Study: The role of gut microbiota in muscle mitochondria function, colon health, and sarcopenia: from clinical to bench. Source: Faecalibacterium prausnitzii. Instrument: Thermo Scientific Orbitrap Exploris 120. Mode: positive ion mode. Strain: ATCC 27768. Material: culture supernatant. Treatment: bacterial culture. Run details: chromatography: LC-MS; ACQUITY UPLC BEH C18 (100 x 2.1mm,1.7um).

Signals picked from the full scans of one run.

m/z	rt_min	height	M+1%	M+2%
114.1	1.44	5.5e8	4	-
227.1	1.44	8.5e7	9	-
243.1	1.44	1.1e7	17	-
250.1	1.45	2.4e7	-	-
324.1	1.45	3.6e6	19	-
137.0	1.47	7.0e7	5	-
268.1	1.48	1.8e7	10	-
183.1	1.50	1.6e7	8	-
200.1	1.50	8.9e6	9	-
154.1	1.56	5.0e6	-	-
229.1	1.59	6.6e6	10	-
201.1	1.62	4.9e6	9	-
189.1	1.63	4.1e6	7	-
235.1	1.69	5.4e8	-	-
279.2	1.73	4.6e6	-	-
235.1	1.74	7.5e8	12	1
166.1	1.74	1.3e7	6	-
330.2	1.74	5.5e6	26	-
305.1	1.74	5.1e6	-	-
275.1	1.76	1.1e7	12	-
297.2	1.76	9.3e6	11	-
257.1	1.76	6.3e6	14	-
209.1	1.77	3.0e7	10	-
292.1	1.79	4.3e7	14	-
245.2	1.80	3.0e7	-	-
344.3	1.80	8.7e6	16	-
511.3	1.80	5.3e6	30	4
314.1	1.80	4.2e6	15	-
197.1	1.82	1.2e7	9	-
424.2	1.82	5.0e6	26	-
263.1	1.83	5.0e7	-	-
245.2	1.84	7.4e7	15	-
265.2	1.84	6.7e7	14	1
263.1	1.85	1.4e8	12	-
301.1	1.85	6.6e7	15	2
102.1	1.85	9.8e6	-	-
112.1	1.85	7.3e6	-	-
115.1	1.86	2.1e8	5	-
70.1	1.86	1.0e7	6	6
318.2	1.88	2.8e7	17	1
251.1	1.88	1.7e7	10	-
504.3	1.88	1.1e7	27	5
268.1	1.88	6.7e6	12	-
671.4	1.88	5.3e6	-	-
390.2	1.90	9.7e6	20	3
336.1	1.90	6.7e6	17	-
200.1	1.92	5.2e6	11	-
281.1	1.92	5.1e6	-	-
314.2	1.93	1.8e7	16	-
329.1	1.94	2.6e7	23	4
88.1	1.94	3.7e6	-	-
209.1	1.95	8.0e7	-	-
231.2	1.95	6.7e7	-	-
356.2	1.95	1.1e7	18	-
316.2	1.96	5.6e6	21	-
84.1	1.96	5.5e6	-	-
209.1	1.98	2.3e8	10	-
231.2	2.00	4.6e8	12	1
376.2	2.00	1.9e7	19	-
671.4	2.00	5.9e6	39	-
86.1	2.00	5.4e6	-	-
89.0	2.02	5.7e6	-	-
304.2	2.03	2.2e7	16	-
249.1	2.03	1.7e7	-	-
336.2	2.04	7.0e6	16	-
308.2	2.04	6.9e6	14	-
427.3	2.05	1.0e7	23	14
540.4	2.05	4.5e6	28	6
249.1	2.06	7.2e7	10	5
356.2	2.07	1.4e7	19	-
213.1	2.07	4.4e6	-	-
475.3	2.08	4.1e6	28	-
328.2	2.09	2.8e7	16	-
370.2	2.09	3.4e6	16	-
631.1	2.11	7.0e6	22	5
366.2	2.11	4.4e6	17	-
129.1	2.12	3.0e7	6	-
374.2	2.12	3.9e6	19	-
330.2	2.13	4.7e6	-	-
295.2	2.14	3.8e7	16	1
302.2	2.14	1.7e7	15	-
239.1	2.14	6.8e6	-	-
308.2	2.15	2.8e7	14	-
419.2	2.15	2.0e7	20	3
237.1	2.15	1.0e7	14	-
346.2	2.15	9.3e6	18	-
636.3	2.16	2.0e7	37	8
658.3	2.16	3.8e6	43	9
427.3	2.17	1.5e7	26	-
217.2	2.18	4.2e7	21	1
505.3	2.18	1.3e7	30	5
558.3	2.19	5.3e7	33	6
267.1	2.19	1.7e7	13	-
580.3	2.19	5.3e6	32	7
138.1	2.21	2.6e7	13	-
277.1	2.21	5.5e6	15	-
121.1	2.22	7.9e7	8	-
320.2	2.22	6.9e6	13	-
342.2	2.23	2.3e7	16	-
479.3	2.23	8.4e6	24	5
195.1	2.23	6.3e6	10	-
548.3	2.24	2.6e7	31	-
409.2	2.24	1.3e7	13	-
124.0	2.24	5.5e6	-	-
564.3	2.24	5.5e6	33	-
411.3	2.25	5.0e7	22	-
239.1	2.25	7.5e6	11	-
404.1	2.25	4.8e6	-	-
213.1	2.25	4.0e6	-	-
215.1	2.27	2.0e7	11	-
491.3	2.27	1.7e7	28	5
332.2	2.28	2.6e7	16	-
473.3	2.28	2.1e7	29	-
288.2	2.28	1.7e7	14	-
552.4	2.28	1.6e7	33	7
281.1	2.29	1.4e7	15	7
243.1	2.29	1.3e7	11	12
485.3	2.29	9.2e6	27	-
308.2	2.29	6.8e6	13	19
498.3	2.29	3.5e6	27	-
152.1	2.31	3.8e7	6	-
747.4	2.31	8.8e6	37	10
627.2	2.31	3.8e6	-	-
267.1	2.32	1.4e7	15	-
316.1	2.32	1.4e7	16	-
433.2	2.35	8.5e6	26	-
889.5	2.36	6.4e7	55	16
911.5	2.36	2.3e7	50	14
360.2	2.36	6.5e6	-	-
203.1	2.37	1.0e8	10	-
237.1	2.37	2.4e7	12	-
530.3	2.37	7.2e6	31	-
560.3	2.37	5.6e6	28	18
86.1	2.38	6.8e6	7	-
233.1	2.39	8.0e7	11	-
223.1	2.39	2.0e7	12	-
636.3	2.39	1.7e7	35	9
261.1	2.39	7.2e6	13	-
263.1	2.40	6.9e7	15	1
288.2	2.40	3.0e7	13	-
318.2	2.40	8.0e6	17	-
253.1	2.40	8.0e6	12	-
314.2	2.40	7.5e6	15	-
393.2	2.44	6.2e6	19	7
602.3	2.45	5.8e6	34	8
221.1	2.45	4.5e6	10	-
212.1	2.46	3.7e7	10	-
457.2	2.47	1.0e7	22	-
293.2	2.48	2.4e7	15	1
461.2	2.48	1.3e7	24	17
314.2	2.48	4.4e6	-	-
216.1	2.49	5.8e6	-	-
199.1	2.49	4.9e6	10	18
328.2	2.50	5.2e7	16	2
229.2	2.50	3.2e7	12	-
655.4	2.50	5.5e6	33	8
359.2	2.50	5.0e6	-	-
717.4	2.50	4.1e6	41	-
431.2	2.50	3.5e6	22	-
276.1	2.51	5.4e6	17	-
99.1	2.51	4.5e6	-	-
747.4	2.51	3.6e6	53	13
225.1	2.53	3.0e7	9	-
712.5	2.53	1.4e7	43	9
253.1	2.53	9.3e6	15	-
613.4	2.53	5.3e6	33	-
385.2	2.54	1.6e8	19	3
769.5	2.54	4.0e7	43	10
407.2	2.54	9.3e6	19	-
791.5	2.54	6.4e6	43	-
511.3	2.54	4.9e6	23	-
649.3	2.54	4.6e6	-	-
215.1	2.54	3.8e6	-	-
627.3	2.55	4.2e7	40	8
233.1	2.55	3.7e7	11	-
302.1	2.55	7.6e6	17	-
443.2	2.55	4.9e6	22	-
127.1	2.56	7.5e6	6	-
288.2	2.58	4.5e6	13	-
166.1	2.60	3.5e8	-	-
268.1	2.61	1.5e7	-	-
253.1	2.61	1.1e7	14	14
399.3	2.61	8.6e6	21	-
742.4	2.61	5.0e6	48	-
382.2	2.61	4.9e6	-	-
290.2	2.61	4.7e6	-	-
72.1	2.61	3.9e6	-	-
643.4	2.61	3.7e6	42	-
304.2	2.61	3.5e6	18	-
166.1	2.63	9.7e8	10	-
120.1	2.63	2.1e8	9	-
251.1	2.63	2.1e7	10	-
439.3	2.63	1.7e7	20	3
149.1	2.63	9.2e6	-	-
509.3	2.63	6.3e6	24	-
489.3	2.63	5.4e6	32	-
131.0	2.63	5.3e6	-	-
602.3	2.63	4.9e6	36	26
458.2	2.63	4.7e6	20	-
429.3	2.63	4.4e6	24	-
